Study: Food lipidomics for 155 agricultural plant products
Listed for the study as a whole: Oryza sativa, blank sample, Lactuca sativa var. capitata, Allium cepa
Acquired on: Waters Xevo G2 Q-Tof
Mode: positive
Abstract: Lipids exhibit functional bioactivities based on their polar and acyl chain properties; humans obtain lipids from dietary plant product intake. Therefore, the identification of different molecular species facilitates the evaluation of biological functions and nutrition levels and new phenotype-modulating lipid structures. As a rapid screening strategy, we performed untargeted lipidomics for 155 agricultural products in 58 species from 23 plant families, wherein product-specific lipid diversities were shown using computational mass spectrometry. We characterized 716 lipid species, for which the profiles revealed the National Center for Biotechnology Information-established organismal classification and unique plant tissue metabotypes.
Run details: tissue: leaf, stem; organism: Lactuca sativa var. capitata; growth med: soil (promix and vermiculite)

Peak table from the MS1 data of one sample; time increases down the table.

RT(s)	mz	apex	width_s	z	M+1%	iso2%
20	411.145	4.8e2	2	-	-	-
20	223.137	4.5e2	2	-	-	-
20	237.114	4.4e2	2	-	-	-
20	195.104	4.3e2	2	-	-	-
20	251.174	4.2e2	1	-	-	-
20	221.155	4.2e2	3	-	-	-
20	265.145	3.8e2	4	-	-	-
20	260.101	3.0e2	2	-	-	-
20	200.075	8.0e2	2	-	-	-
20	259.095	7.9e2	6	-	-	-
20	191.147	5.7e2	5	-	-	-
20	188.961	4.5e2	2	-	-	-
20	181.127	5.3e2	3	-	-	-
20	208.125	3.8e2	2	-	-	-
20	268.106	3.5e2	2	-	-	-
21	327.207	9.1e2	4	-	-	-
21	241.144	4.6e2	1	-	-	-
21	734.247	4.5e2	5	-	-	-
21	241.084	4.1e2	3	-	-	-
21	167.110	4.0e2	4	-	-	-
21	247.136	3.8e2	5	-	-	-
21	183.106	3.7e2	3	-	-	-
21	173.119	3.6e2	3	-	-	-
21	298.101	3.6e2	7	-	-	-
21	207.161	6.5e2	2	-	-	-
21	411.136	4.0e2	2	-	-	-
21	757.177	3.2e2	2	-	-	-
21	756.170	3.2e2	2	-	-	-
21	399.200	1.1e3	3	-	-	-
21	163.139	5.6e2	2	-	-	-
21	215.167	5.5e2	3	-	-	-
21	293.212	5.2e2	2	-	-	-
21	275.204	3.7e2	2	-	-	-
21	208.135	1.1e3	5	-	-	-
21	226.184	9.7e2	4	1	18	-
21	211.142	4.8e2	1	-	-	-
21	267.165	4.1e2	3	-	-	-
21	155.974	3.1e2	4	-	-	-
21	351.211	3.1e2	1	-	-	-
22	213.150	5.5e2	5	-	-	-
22	190.960	4.9e2	5	-	-	-
22	147.935	4.9e2	2	-	-	-
22	411.152	4.4e2	3	-	-	-
22	183.141	4.3e2	3	-	-	-
22	149.934	7.5e2	4	-	-	-
22	147.932	5.9e2	4	-	-	-
22	127.114	3.3e2	1	-	-	-
22	271.192	5.2e2	3	-	-	-
22	225.090	4.8e2	2	-	-	-
22	163.133	4.6e2	3	-	-	-
22	291.189	3.4e2	3	-	-	-
23	241.088	6.0e2	5	-	-	-
23	387.225	3.3e2	1	-	-	-
23	197.001	6.3e2	4	-	-	-
23	237.150	5.5e2	4	-	-	-
23	276.205	3.8e2	3	-	-	-
24	226.180	8.0e2	3	-	-	-
24	182.989	5.2e2	2	-	-	-
24	197.004	4.2e2	6	-	-	-
24	226.144	3.4e2	1	-	-	-
24	195.138	1.0e3	4	-	-	-
24	171.146	5.6e2	1	-	-	-
24	233.156	4.6e2	8	-	-	-
25	197.154	9.3e2	5	-	-	-
25	276.199	4.9e2	2	-	-	-
25	195.141	8.0e2	4	-	-	-
25	187.131	3.8e2	4	-	-	-
25	149.930	6.7e2	2	-	-	-
25	149.024	3.0e2	6	-	-	-
26	228.196	8.0e2	4	-	-	-
26	291.197	6.2e2	3	-	-	-
26	182.125	4.0e2	2	-	-	-
26	180.148	3.1e2	2	-	-	-
27	147.927	5.3e2	2	-	-	-
27	161.135	5.2e2	3	-	-	-
27	211.135	3.0e2	3	-	-	-
27	190.961	5.9e2	7	-	-	-
27	180.144	4.4e2	3	-	-	-
27	190.955	6.8e2	5	-	-	-
28	161.132	5.1e2	4	-	-	-
28	195.134	4.5e2	2	-	-	-
28	257.132	3.8e2	2	-	-	-
28	195.119	3.5e2	4	-	-	-
28	170.128	7.8e2	5	-	-	-
28	144.986	6.1e2	2	-	-	-
28	199.180	5.7e2	2	-	-	-
28	177.055	4.5e2	1	-	-	-
28	182.989	4.8e2	3	-	-	-
28	226.179	3.9e2	1	-	-	-
28	197.120	3.5e2	3	-	-	-
29	197.157	6.2e2	1	1	25	-
29	146.985	3.2e2	3	-	-	-
29	255.155	7.0e2	2	-	-	-
29	291.192	5.9e2	3	-	-	-
29	195.144	5.8e2	3	-	-	-
29	147.930	9.9e2	1	-	-	-
29	283.178	8.2e2	3	-	-	-
30	171.150	5.7e2	2	-	-	-
30	194.122	4.2e2	2	-	-	-
30	237.112	3.5e2	3	-	-	-
30	293.216	3.2e2	3	-	-	-
30	129.105	3.1e2	3	-	-	-
31	228.196	7.5e2	2	-	-	-
31	144.983	7.8e2	10	-	-	-
31	149.023	3.9e2	2	-	-	-
31	257.195	3.2e2	2	-	-	-
31	171.150	6.1e2	2	-	-	-
31	269.200	3.6e2	1	-	-	-
31	200.135	3.5e2	2	-	-	-
31	146.982	3.4e2	2	-	-	-
32	317.210	3.6e2	3	-	-	-
32	249.207	9.3e2	2	-	-	-
32	173.156	3.3e2	6	-	-	-
32	182.126	3.0e2	4	-	-	-
32	147.934	8.4e2	6	-	-	-
32	204.139	4.5e2	2	-	-	-
32	155.976	4.1e2	3	-	-	-
33	267.178	4.0e2	1	-	-	-
33	283.178	4.1e2	3	-	-	-
34	267.188	3.4e2	3	-	-	-
34	269.212	3.1e2	2	-	-	-
34	188.959	1.0e3	5	-	-	-
34	170.130	4.7e2	4	-	-	-
35	273.179	3.2e2	1	-	-	-
35	257.192	5.2e2	2	-	-	-
35	249.209	1.1e3	5	-	-	-
36	144.983	1.1e3	12	1	6	-
36	190.960	7.5e2	7	-	-	-
36	241.202	3.9e2	2	-	-	-
36	146.985	3.2e2	4	-	-	-
36	182.989	4.9e2	2	-	-	-
36	149.932	9.8e2	9	-	-	-
36	170.133	7.0e2	3	-	-	-
37	197.002	7.4e2	4	-	-	-
37	188.962	5.1e2	1	-	-	-
37	199.166	3.8e2	1	-	-	-
37	288.281	3.4e2	2	-	-	-
38	269.200	1.1e3	1	-	-	-
38	241.207	3.0e2	2	-	-	-
40	146.981	4.4e2	7	-	-	-
40	155.975	3.0e2	2	-	-	-
40	226.203	3.8e2	4	-	-	-
40	190.958	7.7e2	8	-	-	-
40	171.148	5.1e2	2	-	-	-
41	188.961	6.3e2	2	-	-	-
41	343.228	4.5e2	3	-	-	-
42	391.285	3.7e2	1	-	-	-
42	225.197	1.5e3	3	-	-	-
43	195.139	1.0e3	3	-	-	-
43	270.202	3.5e2	1	-	-	-
44	147.932	8.4e2	3	-	-	-
44	197.006	5.5e2	1	-	-	-
44	195.136	7.9e2	3	-	-	-
44	170.127	4.3e2	3	-	-	-
45	299.087	7.6e2	2	-	-	-
45	202.130	5.7e2	2	-	-	-
45	289.299	4.3e2	3	-	-	-
46	218.155	1.0e3	7	-	-	-
46	171.149	3.2e2	3	-	-	-
46	170.131	1.0e3	3	-	-	-
46	343.298	4.3e2	3	-	-	-
46	171.145	3.3e2	3	-	-	-
46	199.174	3.2e2	2	-	-	-
46	244.263	5.8e2	5	-	-	-
46	197.002	6.5e2	4	-	-	-
46	187.145	4.7e2	5	-	-	-
46	202.120	4.4e2	4	-	-	-
47	289.293	3.5e2	1	-	-	-
47	187.149	3.2e2	3	-	-	-
47	233.155	5.4e2	2	-	-	-
48	215.135	4.1e2	2	-	-	-
49	299.092	9.0e2	7	-	-	-
49	343.225	3.2e2	3	-	-	-
50	149.932	7.8e2	9	-	-	-
50	188.957	6.1e2	1	-	-	-
50	230.246	3.7e2	2	-	-	-
50	144.983	8.4e2	6	-	-	-
50	187.151	3.3e2	3	-	-	-
50	289.298	4.4e2	3	-	-	-
50	343.231	3.1e2	2	-	-	-
51	170.127	7.3e2	3	-	-	-
51	146.981	3.8e2	3	-	-	-
51	171.150	4.9e2	3	-	-	-
52	275.196	5.3e2	3	-	-	-
52	197.005	5.2e2	1	-	-	-
52	268.193	6.1e2	2	-	-	-
53	276.203	4.8e2	1	-	-	-
53	147.932	7.9e2	10	-	-	-
53	170.127	3.4e2	1	-	-	-
53	144.983	9.7e2	4	-	-	-
53	209.194	4.3e2	5	-	-	-
53	146.982	3.8e2	3	-	-	-
54	182.125	3.8e2	3	-	-	-
54	288.288	1.0e3	3	1	21	-
54	155.973	5.1e2	1	-	-	-
54	182.986	4.5e2	9	-	-	-
54	230.247	3.9e2	1	-	-	-
54	228.168	1.1e3	6	-	-	-
54	317.199	3.4e2	2	-	-	-
54	129.100	3.0e2	3	-	-	-
54	163.111	3.0e2	2	-	-	-
55	135.118	4.1e2	5	-	-	-
55	304.295	3.2e2	1	-	-	-
55	170.131	4.3e2	2	-	-	-
55	188.961	6.2e2	1	-	-	-
56	209.190	3.7e2	4	-	-	-
57	633.416	3.4e2	3	-	-	-
57	190.962	5.9e2	5	-	-	-
58	228.170	9.8e2	2	-	-	-
58	188.961	7.8e2	3	-	-	-
58	277.179	3.5e2	3	-	-	-
58	304.296	3.0e2	4	-	-	-
58	171.148	5.0e2	3	-	-	-
59	167.104	3.2e2	2	-	-	-
59	221.118	8.2e2	3	-	-	-
59	149.931	7.1e2	8	-	-	-
59	454.323	6.4e2	6	-	-	-
59	436.298	3.9e2	6	-	-	-
59	188.958	6.3e2	5	-	-	-
60	146.982	3.0e2	2	-	-	-
61	436.302	4.6e2	2	-	-	-
61	317.197	5.5e2	4	-	-	-
61	155.974	4.2e2	2	-	-	-
62	197.002	5.6e2	9	-	-	-
62	149.021	3.7e2	2	-	-	-
63	129.103	3.7e2	2	-	-	-
64	435.285	3.0e2	2	-	-	-
64	600.415	5.1e2	1	-	-	-
64	599.391	5.7e2	2	-	-	-
64	203.110	4.1e2	3	-	-	-
65	188.955	6.1e2	3	-	-	-
65	301.208	3.4e2	2	-	-	-
66	182.986	3.6e2	3	-	-	-
66	181.120	4.1e2	2	-	-	-
67	118.091	3.8e2	1	-	-	-
67	171.151	3.2e2	3	-	-	-
68	391.269	5.0e2	3	-	-	-
68	149.934	8.7e2	2	-	-	-
69	188.964	5.5e2	4	-	-	-
69	155.976	5.2e2	2	-	-	-
69	235.172	3.2e2	6	-	-	-
69	373.255	7.8e2	5	-	-	-
70	391.261	9.8e2	4	1	15	-
70	170.129	5.2e2	7	-	-	-
70	297.192	3.6e2	2	-	-	-
70	146.983	4.5e2	4	-	-	-
70	147.930	7.3e2	2	-	-	-
70	196.997	6.9e2	2	-	-	-
70	373.247	6.2e2	2	-	-	-
71	197.008	4.3e2	4	-	-	-
71	144.984	9.5e2	2	-	-	-
71	309.222	5.8e2	3	-	-	-
71	453.289	3.7e2	3	-	-	-
71	129.103	3.4e2	2	-	-	-
71	221.118	3.0e2	4	-	-	-
72	325.197	4.1e2	6	-	-	-
72	600.418	5.4e2	3	-	-	-
72	182.988	4.2e2	2	-	-	-
73	190.962	8.3e2	5	-	-	-
73	277.218	5.2e2	5	1	23	-
73	167.108	3.2e2	1	-	-	-
73	220.114	1.1e3	4	-	-	-
73	197.003	3.8e2	4	-	-	-
73	170.134	3.2e2	2	-	-	-
73	453.296	3.2e2	2	-	-	-
74	144.984	5.5e2	4	-	-	-
74	199.169	3.0e2	6	-	-	-
74	694.400	6.7e2	3	-	-	-
74	267.172	4.1e2	2	-	-	-
75	149.934	1.0e3	5	-	-	-
75	147.933	8.5e2	8	-	-	-
75	391.266	4.8e2	4	-	-	-
76	199.173	3.2e2	5	-	-	-
77	301.141	1.3e3	7	-	-	-
77	192.070	5.4e2	3	-	-	-
77	600.390	4.2e2	6	-	-	-
78	251.129	1.5e3	6	-	-	-
78	276.233	3.9e2	4	-	-	-
78	302.150	3.1e2	6	-	-	-
79	190.959	5.6e2	8	-	-	-
79	223.098	3.4e2	8	-	-	-
80	694.398	5.8e2	5	-	-	-
80	383.254	4.8e2	4	-	-	-
80	155.118	3.1e2	4	-	-	-
81	283.177	3.7e2	5	-	-	-
81	633.418	3.5e2	3	-	-	-
82	171.150	6.2e2	2	-	-	-
82	181.126	3.8e2	5	-	-	-
82	600.401	3.7e2	4	-	-	-
83	602.428	3.3e2	5	-	-	-
83	188.962	7.8e2	2	-	-	-
83	301.222	3.2e2	2	-	-	-
84	316.323	1.0e3	6	-	-	-
84	1332.751	5.1e2	1	-	-	-
84	149.937	3.6e2	2	-	-	-
84	207.164	3.1e2	3	-	-	-
84	1000.303	1.3e3	3	-	-	-
84	197.003	4.1e2	9	-	-	-
84	619.433	3.3e2	4	-	-	-
85	999.300	1.2e3	3	-	-	-
85	171.151	4.4e2	2	-	-	-
85	182.986	3.4e2	6	-	-	-
85	318.138	3.3e2	2	-	-	-
85	279.166	3.0e2	3	-	-	-
85	149.932	1.0e3	2	-	-	-
86	1003.820	3.3e2	1	-	-	-
86	188.958	8.7e2	2	-	-	-
86	734.460	3.6e2	1	-	-	-
86	1003.299	3.1e2	4	-	-	-
86	1000.549	4.3e2	2	-	-	-
86	147.930	1.0e3	1	-	-	-
86	601.409	5.3e2	5	-	-	-
86	170.131	5.2e2	6	-	-	-
86	1000.796	4.0e2	1	-	-	-
86	618.416	3.8e2	3	-	-	-
87	170.135	4.6e2	2	-	-	-
87	752.476	4.4e2	3	-	-	-
87	600.401	5.8e2	3	-	-	-
87	519.334	3.4e2	1	-	-	-
88	601.420	1.1e3	6	-	-	-
88	279.236	3.4e2	3	-	-	-
88	1333.084	6.3e2	1	-	-	-
88	714.516	4.5e2	2	-	-	-
88	537.319	8.3e2	2	-	-	-
88	181.125	5.0e2	6	-	-	-
88	752.487	3.3e2	2	-	-	-
88	199.167	3.2e2	4	-	-	-
88	149.929	1.1e3	2	-	-	-
88	181.121	4.0e2	3	-	-	-
88	752.457	3.0e2	5	-	-	-
89	319.308	1.0e3	4	-	-	-
89	144.984	6.2e2	4	-	-	-
89	171.142	3.6e2	3	-	-	-
89	149.022	4.7e2	2	-	-	-
89	617.425	4.6e2	1	-	-	-
89	147.933	1.2e3	5	-	-	-
89	752.472	3.8e2	3	1	72	-
89	574.396	7.4e2	1	-	-	-
89	560.382	6.1e2	3	-	-	-
89	600.414	5.9e2	3	-	-	-
89	515.325	5.2e2	3	-	-	-
89	1000.038	4.9e2	3	-	-	-
90	335.259	1.1e3	4	-	-	-
90	546.361	6.8e2	3	-	-	-
90	602.433	4.5e2	5	-	-	-
90	279.227	4.0e2	3	-	-	-
90	221.158	1.0e3	2	-	-	-
90	538.315	9.2e2	3	-	-	-
90	243.208	5.7e2	2	-	-	-
91	261.222	1.2e3	4	-	-	-
91	515.320	5.8e2	2	-	-	-
91	583.407	1.3e3	1	-	-	-
91	538.304	7.8e2	2	-	-	-
91	599.405	5.4e2	2	-	-	-
91	600.404	3.8e2	2	-	-	-
91	996.818	4.1e2	3	-	-	-
91	411.279	3.3e2	3	-	-	-
91	235.167	3.2e2	2	-	-	-
92	560.369	3.8e2	2	-	-	-
92	171.151	3.2e2	4	-	-	-
92	118.087	3.7e2	2	-	-	-
92	219.171	3.1e2	2	-	-	-
93	996.798	4.4e2	2	-	-	-
93	996.574	5.1e2	1	-	-	-
93	188.961	5.1e2	2	-	-	-
93	995.563	1.2e3	4	2	120	-
94	995.813	1.5e3	4	-	-	-
94	190.959	1.1e3	7	-	-	-
94	995.312	5.0e2	3	-	-	-
94	996.553	3.7e2	1	-	-	-
94	243.219	5.1e2	1	-	-	-
94	170.134	4.4e2	3	-	-	-
94	188.958	1.2e3	5	-	-	-
94	515.327	8.9e2	4	-	-	-
94	996.315	8.7e2	5	-	-	-
94	144.987	3.9e2	3	-	-	-
94	391.285	3.4e2	2	-	-	-
94	258.120	3.2e2	2	-	-	-
94	534.352	3.1e2	6	-	-	-
95	410.287	6.7e2	3	-	-	-
95	619.419	3.3e2	2	-	-	-
95	617.425	3.3e2	6	-	-	-
95	618.428	9.3e2	7	-	-	-
95	573.384	3.7e2	3	-	-	-
95	553.278	8.1e2	4	-	-	-
95	516.328	6.4e2	2	-	-	-
95	1051.617	3.2e2	3	-	-	-
96	354.283	1.4e3	2	-	-	-
96	533.347	1.4e3	4	-	-	-
96	181.123	3.5e2	4	-	-	-
96	262.225	3.3e2	4	-	-	-
96	170.131	5.0e2	3	-	-	-
96	712.498	3.7e2	1	-	-	-
97	144.984	4.9e2	4	-	-	-
97	479.300	4.1e2	2	-	-	-
97	585.427	3.6e2	5	-	-	-
97	599.407	4.3e2	2	-	-	-
97	619.440	6.1e2	5	-	-	-
97	181.126	4.9e2	2	-	-	-
98	147.933	1.1e3	6	-	-	-
